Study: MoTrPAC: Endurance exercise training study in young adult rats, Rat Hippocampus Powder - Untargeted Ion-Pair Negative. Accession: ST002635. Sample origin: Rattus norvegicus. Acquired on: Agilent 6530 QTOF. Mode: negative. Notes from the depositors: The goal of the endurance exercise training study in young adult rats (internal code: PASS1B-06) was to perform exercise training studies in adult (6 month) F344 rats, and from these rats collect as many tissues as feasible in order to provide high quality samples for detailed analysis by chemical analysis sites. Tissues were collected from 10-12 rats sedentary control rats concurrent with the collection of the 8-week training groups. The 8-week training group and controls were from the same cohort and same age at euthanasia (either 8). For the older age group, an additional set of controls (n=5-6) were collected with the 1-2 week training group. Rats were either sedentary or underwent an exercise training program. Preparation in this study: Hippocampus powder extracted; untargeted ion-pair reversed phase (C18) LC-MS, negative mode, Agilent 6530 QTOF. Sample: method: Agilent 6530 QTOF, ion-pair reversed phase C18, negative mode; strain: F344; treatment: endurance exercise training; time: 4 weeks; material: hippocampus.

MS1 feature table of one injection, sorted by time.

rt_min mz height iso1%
7.35 346.295 1.1e3 -
7.35 282.960 1.0e3 -
7.35 588.086 1.0e3 -
7.37 502.016 1.9e3 -
7.37 422.998 1.6e3 -
7.37 602.998 1.0e3 -
7.37 523.999 1.0e3 -
7.39 508.031 2.0e3 -
7.40 381.010 1.4e3 -
7.40 217.004 1.4e3 -
7.40 480.988 1.2e3 -
7.40 387.028 1.2e3 -
7.40 662.990 1.1e3 -
7.44 116.929 4.5e3 16
7.44 700.121 1.0e3 -
7.45 490.989 1.9e3 -
7.47 552.064 2.1e3 -
7.47 536.095 1.0e3 -
7.47 914.101 1.0e3 -
7.47 574.043 1.0e3 -
7.49 1024.008 1.1e3 -
7.50 459.031 4.2e3 13
7.50 229.013 3.9e3 -
7.50 607.002 2.2e3 -
7.50 502.993 1.9e3 -
7.50 103.004 1.3e3 -
7.50 601.106 1.2e3 -
7.50 892.121 1.1e3 -
7.52 481.010 4.0e3 -
7.52 580.130 2.0e3 -
7.52 187.982 1.8e3 -
7.52 355.006 1.2e3 -
7.54 281.082 2.3e3 -
7.54 550.111 1.2e3 -
7.54 654.991 1.2e3 -
7.55 350.110 2.7e3 -
7.55 602.110 2.1e3 -
7.55 484.082 1.2e3 -
7.55 342.075 1.1e3 -
7.55 622.970 1.1e3 -
7.55 415.003 1.1e3 -
7.55 476.101 9.9e2 -
7.57 214.182 1.7e3 -
7.57 682.972 9.6e2 -
7.59 511.024 2.1e3 -
7.60 505.001 2.0e3 -
7.60 572.990 1.6e3 -
7.60 520.993 1.1e3 -
7.62 221.031 1.4e3 -
7.62 372.170 1.1e3 -
7.64 423.000 2.0e3 -
7.64 463.012 1.5e3 -
7.64 469.030 1.2e3 -
7.64 390.143 1.1e3 -
7.65 59.015 1.9e3 -
7.65 374.991 1.3e3 -
7.65 100.934 1.3e3 -
7.65 522.971 1.0e3 -
7.67 630.099 2.9e3 -
7.67 587.004 1.9e3 -
7.67 622.117 1.4e3 -
7.67 454.173 1.1e3 -
7.67 538.996 1.0e3 -
7.67 540.975 9.8e2 -
7.67 141.018 9.7e2 -
7.69 482.083 3.8e3 24
7.69 478.024 2.4e3 -
7.69 801.168 2.2e3 -
7.69 463.075 1.9e3 -
7.69 757.205 1.7e3 -
7.69 685.152 1.7e3 -
7.69 580.050 1.6e3 -
7.69 726.102 1.6e3 -
7.69 577.014 1.4e3 -
7.69 132.924 1.3e3 -
7.69 558.069 1.3e3 -
7.69 580.989 1.2e3 -
7.69 823.148 1.1e3 -
7.69 651.034 1.1e3 -
7.69 644.103 1.0e3 -
7.70 682.136 4.6e3 35
7.70 303.033 2.8e3 -
7.70 779.184 2.7e3 -
7.70 498.054 2.3e3 -
7.70 564.085 2.1e3 -
7.70 1051.948 2.0e3 -
7.70 1040.040 1.2e3 -
7.70 346.296 1.1e3 -
7.70 500.002 1.1e3 -
7.70 119.948 1.1e3 -
7.70 1030.101 1.0e3 -
7.72 682.091 3.2e3 -
7.72 476.070 2.9e3 -
7.72 363.008 2.7e3 -
7.72 358.947 2.4e3 -
7.72 986.131 2.0e3 41
7.72 511.021 1.5e3 -
7.72 889.037 1.5e3 45
7.72 1008.115 1.4e3 -
7.72 555.029 1.3e3 -
7.72 496.193 1.1e3 -
7.72 511.226 1.1e3 -
7.72 771.052 9.8e2 -
7.74 489.041 4.0e3 -
7.74 585.044 3.3e3 -
7.74 438.994 3.2e3 -
7.74 607.026 2.8e3 -
7.74 445.012 2.4e3 -
7.74 920.138 2.0e3 -
7.74 942.120 2.0e3 -
7.74 603.001 1.9e3 -
7.74 867.057 1.8e3 45
7.74 423.026 1.6e3 -
7.74 830.104 1.3e3 -
7.74 922.130 9.9e2 -
7.74 578.193 9.8e2 -
7.74 376.118 9.7e2 -
7.75 520.997 3.1e3 -
7.75 445.009 2.7e3 -
7.75 527.012 2.0e3 -
7.75 563.015 2.0e3 -
7.75 823.046 1.7e3 -
7.75 617.019 1.2e3 -
7.75 639.005 1.2e3 -
7.75 985.008 1.1e3 -
7.75 472.983 9.8e2 -
7.75 845.070 9.7e2 -
7.75 1015.022 9.6e2 -
7.77 541.035 4.0e3 -
7.77 548.096 3.8e3 21
7.77 570.077 2.2e3 -
7.77 801.063 1.7e3 -
7.77 494.967 1.1e3 -
7.79 451.003 4.2e3 -
7.79 711.030 2.0e3 -
7.79 733.014 1.6e3 -
7.79 592.061 1.1e3 -
7.79 924.991 1.1e3 -
7.80 620.999 2.4e3 -
7.80 360.973 1.3e3 -
7.82 268.917 3.6e3 -
7.82 168.992 2.0e3 -
7.82 865.070 1.4e3 -
7.84 702.136 2.8e3 -
7.84 724.115 1.4e3 -
7.85 494.029 3.7e3 40
7.85 775.036 2.5e3 -
7.85 797.021 2.4e3 -
7.85 685.008 2.4e3 -
7.85 627.067 2.0e3 -
7.85 96.970 1.9e3 -
7.85 338.990 1.6e3 -
7.85 536.992 1.4e3 -
7.85 745.030 1.3e3 -
7.85 1099.074 1.2e3 -
7.85 1143.035 1.1e3 -
7.85 700.155 1.1e3 -
7.85 887.051 1.1e3 -
7.85 945.039 1.0e3 -
7.85 967.019 1.0e3 -
7.87 1185.060 3.2e3 43
7.87 449.058 3.1e3 -
7.87 511.039 2.7e3 -
7.87 405.032 2.5e3 -
7.87 423.969 2.0e3 -
7.87 706.992 2.0e3 -
7.87 599.986 1.9e3 -
7.87 1121.055 1.5e3 -
7.87 946.007 1.5e3 -
7.87 471.040 1.3e3 -
7.87 713.009 1.0e3 -
7.87 703.002 9.9e2 -
7.89 951.059 4.5e3 31
7.89 861.027 4.5e3 -
7.89 420.999 4.2e3 16
7.89 691.028 3.8e3 22
7.89 427.015 2.8e3 22
7.89 553.048 2.5e3 -
7.89 1163.079 2.2e3 51
7.89 1009.048 2.2e3 56
7.89 767.022 1.9e3 -
7.89 509.018 1.8e3 -
7.89 1037.044 1.8e3 37
7.89 690.017 1.2e3 -
7.89 1053.000 1.2e3 -
7.89 442.986 1.2e3 -
7.89 984.990 1.0e3 -
7.89 791.965 9.8e2 -
7.89 634.967 9.7e2 -
7.90 503.000 2.6e3 -
7.90 1031.026 2.1e3 -
7.90 1100.047 2.0e3 -
7.90 789.003 1.7e3 -
7.90 748.008 1.5e3 -
7.90 606.985 1.4e3 -
7.90 1113.040 1.3e3 -
7.90 1116.011 1.3e3 -
7.90 1135.022 1.2e3 -
7.90 448.995 1.2e3 -
7.92 429.989 2.1e3 -
